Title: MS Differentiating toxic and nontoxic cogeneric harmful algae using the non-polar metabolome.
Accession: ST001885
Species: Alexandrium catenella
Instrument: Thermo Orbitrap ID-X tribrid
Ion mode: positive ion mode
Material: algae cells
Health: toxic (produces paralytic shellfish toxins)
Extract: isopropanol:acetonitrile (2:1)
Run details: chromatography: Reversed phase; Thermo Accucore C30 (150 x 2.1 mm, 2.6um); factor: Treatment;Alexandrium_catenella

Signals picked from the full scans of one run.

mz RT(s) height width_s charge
1013.734 423 1.6e6 3 -
952.797 423 1.3e6 6 1
1042.786 423 1.0e6 3 1
1931.413 423 9.8e5 3 1
918.776 423 7.3e5 3 1
279.159 423 6.7e5 23 -
978.776 423 6.2e5 7 1
943.205 423 5.6e5 3 2
901.548 423 4.7e5 3 1
1381.085 423 4.6e5 4 -
1423.133 423 4.2e5 3 1
974.724 424 3.6e6 3 1
967.679 424 3.1e6 4 1
1606.153 424 2.4e6 3 1
912.756 424 1.1e6 8 -
992.827 424 9.9e5 4 1
1399.063 424 6.6e5 4 1
988.854 424 5.6e5 3 -
1339.043 424 5.2e5 3 1
854.724 424 4.5e5 3 -
862.749 424 4.5e5 6 1
372.319 424 4.3e5 4 -
478.389 424 4.3e6 22 -
1224.865 424 3.5e6 4 1
848.677 424 1.2e6 4 -
1379.105 424 1.1e6 3 1
1103.774 424 9.6e5 5 1
860.734 424 6.7e5 6 1
934.750 424 6.5e5 5 -
1382.088 424 6.4e5 3 -
1007.652 424 6.2e5 4 1
1805.363 424 5.0e5 4 1
1829.365 424 4.7e5 2 1
1028.770 424 4.7e5 4 -
784.645 425 3.1e6 4 1
906.755 425 1.7e6 7 1
1250.880 425 9.5e5 3 1
921.774 425 6.6e5 6 1
458.420 425 6.5e5 15 -
1182.948 425 6.0e5 3 -
